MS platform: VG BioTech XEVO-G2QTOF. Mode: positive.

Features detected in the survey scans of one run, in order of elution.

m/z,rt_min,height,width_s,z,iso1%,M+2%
289.150,11.31,1.6e2,16,-,-,-
526.233,11.31,1.5e2,5,-,-,-
108.000,11.31,1.3e2,3,-,-,-
628.498,11.31,1.2e2,9,-,-,-
130.123,11.31,1.2e2,4,-,-,-
236.143,11.32,2.6e2,6,-,-,-
239.148,11.32,1.8e2,3,-,-,-
178.950,11.32,1.5e2,5,-,-,-
275.126,11.32,1.3e2,13,-,-,-
219.975,11.33,3.8e2,20,-,-,-
112.087,11.33,2.7e2,35,-,-,-
353.214,11.33,2.3e2,7,-,-,-
142.963,11.33,1.6e2,17,-,-,-
397.223,11.33,1.4e2,4,-,-,-
331.156,11.33,1.4e2,8,-,-,-
395.222,11.35,3.3e2,7,-,-,-
394.230,11.35,2.0e2,6,-,-,-
399.199,11.35,1.9e2,8,-,-,-
351.200,11.35,1.3e2,6,-,-,-
139.963,11.38,2.1e2,18,-,-,-
363.162,11.38,1.8e2,14,-,-,-
622.287,11.40,2.8e2,6,-,-,-
378.208,11.40,2.0e2,7,-,-,-
178.945,11.40,2.0e2,24,-,-,-
86.078,11.40,1.6e2,7,-,-,-
170.981,11.40,1.4e2,9,-,-,-
354.412,11.41,3.7e2,12,-,-,-
605.278,11.41,2.6e2,4,-,-,-
240.154,11.41,1.9e2,5,-,-,-
234.965,11.43,2.9e2,15,-,-,-
242.280,11.44,2.8e2,22,-,-,-
170.989,11.44,1.8e2,9,-,-,-
202.181,11.44,1.6e2,8,-,-,-
103.955,11.44,1.3e2,21,-,-,-
525.232,11.46,3.3e2,11,-,-,-
279.229,11.46,2.1e2,8,-,-,-
287.895,11.46,2.0e2,7,-,-,-
235.135,11.46,1.7e2,13,-,-,-
633.123,11.46,1.5e2,8,-,-,-
631.122,11.46,1.5e2,12,-,-,-
351.185,11.47,2.7e2,10,-,-,-
284.330,11.47,2.2e2,16,-,-,-
151.097,11.47,1.6e2,15,-,-,-
381.168,11.47,1.4e2,12,-,-,-
297.241,11.47,1.3e2,9,-,-,-
97.970,11.47,1.2e2,7,-,-,-
112.017,11.48,3.8e2,6,-,-,-
254.152,11.48,2.5e2,9,-,-,-
367.196,11.48,2.5e2,10,-,-,-
135.078,11.48,1.8e2,12,-,-,-
355.416,11.48,1.4e2,31,-,-,-
394.218,11.48,1.3e2,9,-,-,-
219.970,11.52,2.9e2,9,-,-,-
491.211,11.52,2.6e2,7,-,-,-
330.114,11.52,2.6e2,5,-,-,-
233.081,11.52,2.4e2,27,-,-,-
189.960,11.52,2.3e2,6,-,-,-
480.330,11.52,1.8e2,12,-,-,-
355.418,11.52,1.7e2,12,-,-,-
354.401,11.53,2.5e2,11,-,-,-
167.033,11.53,2.4e2,8,-,-,-
811.519,11.53,2.3e2,9,-,-,-
242.288,11.53,2.1e2,14,-,-,-
986.644,11.53,2.0e2,8,-,-,-
251.190,11.53,2.0e2,5,-,-,-
200.129,11.53,1.9e2,15,-,-,-
182.190,11.53,1.7e2,16,-,-,-
512.303,11.55,4.5e2,6,-,-,-
490.799,11.55,2.8e2,11,-,-,-
513.308,11.55,2.6e2,5,-,-,-
494.814,11.55,2.3e2,12,-,-,-
471.314,11.55,2.1e2,5,-,-,-
789.626,11.55,1.9e2,8,-,-,-
191.960,11.55,1.8e2,17,-,-,-
338.329,11.55,1.6e2,7,-,-,-
468.774,11.55,1.4e2,9,-,-,-
347.173,11.55,1.2e2,10,-,-,-
855.565,11.57,4.3e2,3,-,-,-
287.890,11.57,3.5e2,15,-,-,-
854.546,11.57,3.3e2,6,-,-,-
942.600,11.57,3.1e2,10,1,84,-
942.645,11.57,1.9e2,10,-,-,-
985.672,11.57,1.4e2,11,-,-,-
656.520,11.58,3.6e2,10,1,61,-
254.155,11.58,3.2e2,13,-,-,-
546.395,11.58,1.6e2,9,-,-,-
789.597,11.58,1.4e2,6,-,-,-
524.455,11.60,3.9e2,6,-,-,-
591.404,11.60,3.1e2,6,-,-,-
468.276,11.60,3.0e2,14,-,-,-
700.565,11.63,4.1e2,5,-,-,-
112.019,11.63,3.3e2,9,-,-,-
590.403,11.63,2.9e2,11,-,-,-
591.413,11.63,2.4e2,8,-,-,-
568.460,11.63,1.8e2,6,-,-,-
200.132,11.63,1.8e2,8,-,-,-
722.469,11.63,1.8e2,9,-,-,-
282.913,11.63,1.5e2,9,-,-,-
833.623,11.63,1.3e2,7,-,-,-
481.433,11.63,1.2e2,9,-,-,-
281.291,11.65,2.4e2,5,-,-,-
135.082,11.65,2.0e2,8,-,-,-
552.477,11.65,1.9e2,9,-,-,-
143.125,11.65,1.7e2,12,-,-,-
546.369,11.65,1.4e2,7,-,-,-
464.435,11.65,1.4e2,5,-,-,-
351.193,11.66,3.4e2,6,-,-,-
480.434,11.66,2.0e2,4,-,-,-
97.967,11.66,2.0e2,15,-,-,-
142.962,11.66,1.9e2,8,-,-,-
251.185,11.66,1.4e2,8,-,-,-
241.888,11.68,1.9e2,12,-,-,-
399.192,11.68,1.6e2,11,-,-,-
679.442,11.68,1.4e2,9,-,-,-
202.179,11.68,1.3e2,10,-,-,-
86.078,11.68,1.3e2,10,-,-,-
413.306,11.70,3.2e2,3,-,-,-
354.415,11.70,3.1e2,17,-,-,-
565.153,11.70,2.5e2,6,-,-,-
811.538,11.70,2.1e2,5,-,-,-
122.924,11.70,1.2e2,8,-,-,-
524.446,11.70,1.2e2,6,-,-,-
224.163,11.71,4.4e2,26,-,-,-
525.233,11.71,3.0e2,7,-,-,-
363.156,11.71,2.3e2,17,-,-,-
109.522,11.71,1.7e2,13,-,-,-
942.615,11.71,1.4e2,5,-,-,-
942.645,11.71,1.4e2,7,-,-,-
289.134,11.72,3.9e2,9,-,-,-
335.197,11.72,3.9e2,10,1,31,-
367.187,11.72,2.8e2,10,-,-,-
275.130,11.72,2.2e2,7,-,-,-
349.168,11.72,2.2e2,9,-,-,-
353.201,11.72,2.0e2,6,-,-,-
90.009,11.72,1.9e2,8,-,-,-
277.111,11.72,1.3e2,6,-,-,-
419.316,11.74,4.4e2,9,-,-,-
458.274,11.74,2.2e2,6,-,-,-
423.265,11.74,2.1e2,7,-,-,-
135.079,11.74,1.9e2,13,-,-,-
437.306,11.74,1.6e2,7,-,-,-
158.152,11.74,1.6e2,7,-,-,-
429.245,11.77,2.8e2,6,-,-,-
391.294,11.77,2.3e2,7,-,-,-
853.546,11.77,2.3e2,9,-,-,-
419.254,11.77,1.4e2,5,-,-,-
335.201,11.78,3.4e2,8,-,-,-
242.286,11.78,2.7e2,30,-,-,-
637.423,11.78,2.5e2,4,-,-,-
139.989,11.78,1.8e2,14,-,-,-
337.210,11.78,1.8e2,21,-,-,-
490.292,11.78,1.3e2,5,-,-,-
439.274,11.78,1.3e2,7,-,-,-
321.143,11.78,1.3e2,11,-,-,-
349.181,11.79,3.7e2,7,-,-,-
254.152,11.81,3.6e2,12,-,-,-
207.157,11.81,2.5e2,21,-,-,-
509.320,11.81,2.3e2,4,-,-,-
381.174,11.81,1.6e2,11,-,-,-
233.085,11.81,1.5e2,6,-,-,-
112.087,11.82,3.1e2,27,-,-,-
365.178,11.82,3.1e2,12,-,-,-
279.093,11.82,1.7e2,7,-,-,-
633.424,11.82,1.7e2,9,-,-,-
207.161,11.83,2.3e2,12,-,-,-
471.280,11.83,1.9e2,7,-,-,-
90.006,11.83,1.8e2,7,-,-,-
282.914,11.83,1.6e2,10,-,-,-
202.182,11.83,1.5e2,9,-,-,-
235.130,11.84,1.7e2,6,-,-,-
349.174,11.85,4.3e2,7,-,-,-
231.101,11.85,2.6e2,8,-,-,-
837.509,11.85,2.4e2,9,-,-,-
415.231,11.85,2.4e2,5,-,-,-
251.185,11.85,2.2e2,20,-,-,-
139.985,11.85,1.9e2,8,-,-,-
747.410,11.85,1.6e2,8,-,-,-
179.064,11.85,1.3e2,17,-,-,-
129.065,11.86,1.8e2,6,-,-,-
132.138,11.86,1.6e2,7,-,-,-
142.956,11.90,2.5e2,7,-,-,-
154.989,11.90,2.2e2,21,-,-,-
613.485,11.90,1.8e2,5,-,-,-
422.307,11.90,1.2e2,9,-,-,-
814.482,11.91,4.1e2,5,-,-,-
340.357,11.91,1.5e2,8,-,-,-
102.092,11.93,1.7e2,3,-,-,-
526.828,11.93,1.6e2,4,-,-,-
240.159,11.94,2.7e2,11,-,-,-
391.286,11.94,2.2e2,6,-,-,-
139.963,11.94,2.0e2,21,-,-,-
223.988,11.94,1.8e2,18,-,-,-
235.134,11.94,1.7e2,4,-,-,-
969.629,11.95,4.0e2,4,-,-,-
234.966,11.95,2.1e2,12,-,-,-
493.839,11.97,2.8e2,4,-,-,-
251.194,11.97,1.7e2,11,-,-,-
159.969,11.97,1.3e2,6,-,-,-
794.544,11.98,4.4e2,9,1,39,-
504.810,11.98,3.6e2,7,2,56,-
